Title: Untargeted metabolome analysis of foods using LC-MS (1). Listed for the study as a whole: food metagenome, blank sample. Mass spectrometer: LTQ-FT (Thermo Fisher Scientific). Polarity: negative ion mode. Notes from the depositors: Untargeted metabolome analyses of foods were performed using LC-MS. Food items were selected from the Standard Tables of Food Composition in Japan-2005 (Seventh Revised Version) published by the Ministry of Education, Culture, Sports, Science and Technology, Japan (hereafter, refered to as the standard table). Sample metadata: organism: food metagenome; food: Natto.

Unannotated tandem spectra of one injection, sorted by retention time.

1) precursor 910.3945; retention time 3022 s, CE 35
429.2752 Th, 100
615.4393 Th, 16
681.3890 Th, 13
683.3418 Th, 36
737.3531 Th, 20
754.4182 Th, 43
781.4163 Th, 22
853.4684 Th, 11
866.4717 Th, 13
875.4128 Th, 25

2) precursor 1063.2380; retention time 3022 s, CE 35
431.1022 Th, 77
432.1695 Th, 56
530.9814 Th, 75
531.9655 Th, 100
740.5447 Th, 16
934.5476 Th, 39
1020.5077 Th, 14
1034.4894 Th, 10
1046.4583 Th, 46
1047.4346 Th, 13

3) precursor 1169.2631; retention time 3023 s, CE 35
627.5767 Th, 14
983.4702 Th, 26
1081.2356 Th, 14
1125.5554 Th, 32
1126.5364 Th, 21
1138.7678 Th, 17
1139.5427 Th, 14
1148.5004 Th, 27
1151.5111 Th, 100
1152.3701 Th, 93

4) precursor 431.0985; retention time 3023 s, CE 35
268.0891 Th, 100
269.0830 Th, 74
311.0906 Th, 10

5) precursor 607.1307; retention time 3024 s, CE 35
193.0999 Th, 22
197.0403 Th, 27
261.1541 Th, 49
265.1326 Th, 31
308.9097 Th, 22
365.0953 Th, 16
408.9733 Th, 75
413.0258 Th, 55
431.2159 Th, 15
546.9800 Th, 100

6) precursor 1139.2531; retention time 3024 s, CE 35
722.3188 Th, 9
880.7063 Th, 8
963.6846 Th, 10
1023.7217 Th, 11
1094.4213 Th, 23
1095.7001 Th, 15
1102.3450 Th, 9
1108.5974 Th, 11
1120.4722 Th, 100
1121.6282 Th, 57

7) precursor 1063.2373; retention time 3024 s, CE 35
432.3055 Th, 27
530.9370 Th, 40
532.0567 Th, 47
533.0856 Th, 32
675.5234 Th, 31
740.5773 Th, 26
934.4718 Th, 100
1020.5310 Th, 42
1046.4714 Th, 94
1047.4360 Th, 29

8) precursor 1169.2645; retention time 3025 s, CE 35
431.1104 Th, 9
627.4919 Th, 9
1066.2338 Th, 17
1130.3960 Th, 10
1133.5684 Th, 10
1139.4177 Th, 15
1140.6530 Th, 14
1148.6908 Th, 10
1151.5305 Th, 100
1152.5226 Th, 59

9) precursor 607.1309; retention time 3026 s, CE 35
193.0295 Th, 21
197.1073 Th, 23
261.1166 Th, 45
265.1173 Th, 34
308.8849 Th, 20
408.9967 Th, 56
413.0042 Th, 56
431.0957 Th, 18
546.9625 Th, 100
588.3957 Th, 22

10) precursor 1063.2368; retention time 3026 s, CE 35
431.2302 Th, 21
530.8641 Th, 40
531.9368 Th, 25
532.9561 Th, 20
675.3772 Th, 21
740.6069 Th, 42
934.6495 Th, 77
1020.5425 Th, 46
1021.4359 Th, 29
1046.4625 Th, 100

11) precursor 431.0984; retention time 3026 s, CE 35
268.0563 Th, 100
269.0702 Th, 73
311.1147 Th, 9

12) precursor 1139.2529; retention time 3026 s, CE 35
878.8729 Th, 7
1066.6132 Th, 9
1095.5400 Th, 17
1096.5671 Th, 10
1103.3784 Th, 6
1108.8519 Th, 7
1109.6108 Th, 10
1111.2299 Th, 8
1121.4604 Th, 100
1122.3735 Th, 50

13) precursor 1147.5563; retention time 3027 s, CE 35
605.5365 Th, 7
719.5673 Th, 8
749.4854 Th, 4
763.5126 Th, 9
881.4369 Th, 13
925.4852 Th, 31
967.4896 Th, 10
1043.5857 Th, 19
1087.5380 Th, 75
1105.6223 Th, 100

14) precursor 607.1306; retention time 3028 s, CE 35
193.0527 Th, 19
261.0500 Th, 38
265.2112 Th, 36
408.9697 Th, 46
413.0225 Th, 40
546.9920 Th, 100
562.3497 Th, 40
563.3574 Th, 20
574.3087 Th, 19
589.3629 Th, 30

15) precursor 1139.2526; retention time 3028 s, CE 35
724.6670 Th, 6
869.2118 Th, 5
880.0295 Th, 6
1095.6963 Th, 21
1096.7590 Th, 7
1104.7059 Th, 7
1109.3375 Th, 11
1121.6727 Th, 100
1122.5800 Th, 46
1123.6635 Th, 9

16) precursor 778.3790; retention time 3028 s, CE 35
526.3546 Th, 100
603.4235 Th, 5
647.4404 Th, 4
748.4744 Th, 7
760.4006 Th, 29

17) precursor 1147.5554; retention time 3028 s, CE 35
605.4672 Th, 9
719.5775 Th, 6
763.5764 Th, 9
881.5146 Th, 16
907.4990 Th, 6
925.5111 Th, 27
967.5801 Th, 14
1043.6055 Th, 23
1087.5923 Th, 77
1105.4873 Th, 100

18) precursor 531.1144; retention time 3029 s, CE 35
269.0926 Th, 100
270.0997 Th, 97
271.0505 Th, 69
431.1717 Th, 23
432.1910 Th, 60
433.1743 Th, 81

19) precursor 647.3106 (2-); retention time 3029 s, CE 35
327.3976 Th, 14
544.9861 Th, 14
603.3820 Th, 41
616.3699 Th, 17
617.4193 Th, 100
624.5125 Th, 44
625.8407 Th, 29
628.5712 Th, 39
629.4877 Th, 89
631.8941 Th, 14

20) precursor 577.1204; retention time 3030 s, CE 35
341.1835 Th, 13
447.4940 Th, 7
460.6785 Th, 12
480.6966 Th, 10
504.5487 Th, 8
517.0601 Th, 6
532.5369 Th, 100
534.1948 Th, 21
546.6252 Th, 14
558.3318 Th, 34

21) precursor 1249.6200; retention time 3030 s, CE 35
765.6010 Th, 23
879.6173 Th, 48
905.4919 Th, 26
923.5968 Th, 74
1025.5499 Th, 14
1041.6539 Th, 83
1103.6809 Th, 21
1187.5260 Th, 100
1230.9575 Th, 33
1231.5763 Th, 83

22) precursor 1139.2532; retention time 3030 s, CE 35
794.5354 Th, 8
1077.6748 Th, 6
1091.7446 Th, 10
1095.5833 Th, 41
1096.5192 Th, 15
1104.5424 Th, 7
1108.6936 Th, 8
1109.5740 Th, 14
1121.5481 Th, 100
1122.5151 Th, 70

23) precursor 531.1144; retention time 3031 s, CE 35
269.0781 Th, 91
270.0707 Th, 74
271.0885 Th, 92
431.2825 Th, 17
432.3439 Th, 35
433.1804 Th, 100

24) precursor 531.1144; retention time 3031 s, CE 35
269.1086 Th, 100
431.1227 Th, 60

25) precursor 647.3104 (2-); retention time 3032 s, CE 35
544.9504 Th, 24
584.5190 Th, 11
585.4105 Th, 15
603.4848 Th, 17
615.4034 Th, 8
616.8020 Th, 21
617.5087 Th, 21
624.3881 Th, 100
625.8110 Th, 34
629.2954 Th, 59

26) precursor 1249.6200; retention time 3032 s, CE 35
765.4216 Th, 21
833.4485 Th, 12
879.4536 Th, 45
905.5056 Th, 18
923.5836 Th, 69
1025.5432 Th, 18
1041.5032 Th, 79
1103.4766 Th, 26
1187.6094 Th, 100
1231.4543 Th, 91

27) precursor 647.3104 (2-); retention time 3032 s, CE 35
624.4030 Th, 100

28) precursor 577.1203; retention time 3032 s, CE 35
241.2587 Th, 5
276.0571 Th, 5
341.1144 Th, 14
476.3867 Th, 7
490.1956 Th, 6
517.0616 Th, 5
532.5224 Th, 100
546.3973 Th, 10
558.3888 Th, 14
559.1906 Th, 5

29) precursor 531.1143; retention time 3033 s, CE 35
269.0508 Th, 100
431.1053 Th, 61

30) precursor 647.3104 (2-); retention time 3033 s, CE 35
624.3714 Th, 100

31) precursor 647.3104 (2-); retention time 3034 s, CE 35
624.3904 Th, 100

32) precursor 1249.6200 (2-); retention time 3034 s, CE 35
765.4169 Th, 25
833.6006 Th, 19
879.4329 Th, 52
905.5693 Th, 15
923.5292 Th, 86
1041.5519 Th, 88
1103.6776 Th, 23
1187.5354 Th, 100
1230.9077 Th, 23
1231.5941 Th, 77

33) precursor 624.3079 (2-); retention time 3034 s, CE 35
543.6136 Th, 11
593.4558 Th, 7
615.4351 Th, 9
923.5859 Th, 5
941.4949 Th, 5
1069.5551 Th, 12
1070.5439 Th, 4
1087.5339 Th, 100
1088.5596 Th, 41

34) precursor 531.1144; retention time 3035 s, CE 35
269.1497 Th, 100
431.1516 Th, 63

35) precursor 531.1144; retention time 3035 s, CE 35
269.0278 Th, 100
270.0958 Th, 8
431.0942 Th, 66
432.2646 Th, 6

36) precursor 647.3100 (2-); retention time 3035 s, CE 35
624.3897 Th, 100

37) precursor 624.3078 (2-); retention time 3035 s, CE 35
543.5546 Th, 9
593.5421 Th, 15
615.4592 Th, 10
747.4626 Th, 4
923.4494 Th, 5
941.6130 Th, 6
1069.5312 Th, 19
1070.6201 Th, 5
1087.6082 Th, 100
1088.6836 Th, 71

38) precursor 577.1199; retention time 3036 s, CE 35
261.1227 Th, 18
279.0345 Th, 16
408.8981 Th, 17
433.1613 Th, 27
475.2181 Th, 20
516.9847 Th, 45
532.4258 Th, 100
533.5270 Th, 53
558.2304 Th, 60
559.2640 Th, 25

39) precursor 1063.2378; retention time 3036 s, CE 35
431.1077 Th, 77
531.0342 Th, 100
658.3630 Th, 7
962.7078 Th, 17
975.6580 Th, 8
1018.5521 Th, 10
1019.5924 Th, 23
1032.5721 Th, 7
1044.4281 Th, 47
1045.5172 Th, 57

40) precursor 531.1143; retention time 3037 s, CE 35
269.0648 Th, 100
270.0757 Th, 36
431.1195 Th, 56
432.1310 Th, 27

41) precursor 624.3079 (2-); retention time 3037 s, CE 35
543.5480 Th, 9
593.3522 Th, 7
615.4113 Th, 5
941.5344 Th, 7
1069.5663 Th, 11
1070.7185 Th, 5
1087.5288 Th, 100
1088.6519 Th, 47

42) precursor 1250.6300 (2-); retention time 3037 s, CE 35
879.5055 Th, 46
905.4865 Th, 23
923.4978 Th, 96
924.6201 Th, 30
1041.5365 Th, 86
1042.5782 Th, 26
1187.5715 Th, 96
1188.6592 Th, 62
1231.5730 Th, 100
1232.4817 Th, 40

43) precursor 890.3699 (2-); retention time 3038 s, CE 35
269.0614 Th, 15
431.1874 Th, 15
531.0901 Th, 19
840.2582 Th, 14
845.4405 Th, 7
846.5307 Th, 8
871.4933 Th, 17
872.4601 Th, 17
1249.5322 Th, 100

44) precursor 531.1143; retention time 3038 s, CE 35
269.0733 Th, 100
270.1429 Th, 14
431.1261 Th, 68
432.1661 Th, 16

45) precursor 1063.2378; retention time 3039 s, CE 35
431.1736 Th, 52
455.1648 Th, 11
531.0280 Th, 51
920.3185 Th, 11
1018.7366 Th, 25
1019.5232 Th, 31
1032.4565 Th, 17
1041.0513 Th, 13
1044.4982 Th, 73
1045.5533 Th, 100

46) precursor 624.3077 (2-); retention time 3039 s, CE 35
495.3229 Th, 7
543.4335 Th, 12
593.5434 Th, 10
615.5992 Th, 13
942.5820 Th, 5
1069.5327 Th, 8
1070.6808 Th, 5
1087.5618 Th, 100
1088.6124 Th, 50
1089.6635 Th, 15

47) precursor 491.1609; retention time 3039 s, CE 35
283.0836 Th, 5
287.0484 Th, 4
473.1913 Th, 100

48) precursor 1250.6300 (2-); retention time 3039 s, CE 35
765.4306 Th, 24
879.4861 Th, 52
923.5846 Th, 83
924.6708 Th, 44
1041.5714 Th, 83
1042.5474 Th, 33
1187.5701 Th, 100
1188.5593 Th, 67
1231.5349 Th, 97
1232.5520 Th, 58

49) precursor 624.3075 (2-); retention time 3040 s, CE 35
495.2679 Th, 7
543.4523 Th, 10
593.5721 Th, 11
615.3764 Th, 11
941.5478 Th, 4
1069.5571 Th, 8
1070.6538 Th, 6
1087.5681 Th, 100
1088.5466 Th, 56
1089.7217 Th, 18

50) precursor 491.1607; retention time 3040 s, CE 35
283.1948 Th, 5
287.0376 Th, 6
473.1770 Th, 100

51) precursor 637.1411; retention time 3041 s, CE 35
413.1819 Th, 22
524.3824 Th, 18
535.4302 Th, 24
576.9939 Th, 20
591.9661 Th, 26
592.5833 Th, 41
593.5213 Th, 33
607.3328 Th, 22
618.3785 Th, 100
619.3676 Th, 67

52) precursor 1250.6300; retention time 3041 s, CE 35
765.5105 Th, 21
879.4988 Th, 51
923.4879 Th, 80
924.5195 Th, 32
1041.5520 Th, 85
1042.5881 Th, 41
1187.5369 Th, 100
1188.6005 Th, 59
1231.6018 Th, 96
1232.6541 Th, 41

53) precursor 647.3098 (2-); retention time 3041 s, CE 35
624.6710 Th, 100
630.3154 Th, 12

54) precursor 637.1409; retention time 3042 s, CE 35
485.0839 Th, 13
491.2808 Th, 26
536.3885 Th, 14
537.3239 Th, 12
558.4718 Th, 11
592.3383 Th, 25
593.2222 Th, 40
618.3635 Th, 100
619.4228 Th, 21
627.6334 Th, 39

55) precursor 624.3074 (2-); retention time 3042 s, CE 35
543.5890 Th, 10
580.3052 Th, 5
593.4601 Th, 16
594.4515 Th, 5
615.3842 Th, 12
1069.4336 Th, 13
1070.5487 Th, 7
1087.5988 Th, 100
1088.5244 Th, 51
1089.5784 Th, 13

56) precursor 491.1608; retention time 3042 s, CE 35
283.1659 Th, 4
287.1206 Th, 5
473.1712 Th, 100

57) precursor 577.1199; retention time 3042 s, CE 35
193.0975 Th, 18
217.1676 Th, 11
235.0882 Th, 18
261.0617 Th, 37
279.0437 Th, 11
365.0104 Th, 16
383.0140 Th, 54
408.9677 Th, 69
473.0305 Th, 13
516.9682 Th, 100

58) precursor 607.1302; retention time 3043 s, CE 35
261.1450 Th, 52
265.0672 Th, 41
299.0931 Th, 28
408.9000 Th, 46
412.9597 Th, 58
545.2552 Th, 29
546.9709 Th, 100
563.2739 Th, 27
589.3333 Th, 32
590.3121 Th, 31

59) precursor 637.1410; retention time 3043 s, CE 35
223.1096 Th, 11
431.1768 Th, 20
576.9998 Th, 16
592.4473 Th, 41
593.3493 Th, 30
606.2892 Th, 14
607.6733 Th, 12
618.4094 Th, 100
619.2967 Th, 38
627.6415 Th, 14

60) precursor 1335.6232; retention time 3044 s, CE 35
881.6163 Th, 17
967.4376 Th, 19
1009.5098 Th, 29
1025.5763 Th, 24
1027.5099 Th, 19
1043.5359 Th, 16
1171.5244 Th, 52
1189.5773 Th, 100
1293.6874 Th, 37
1317.4609 Th, 62
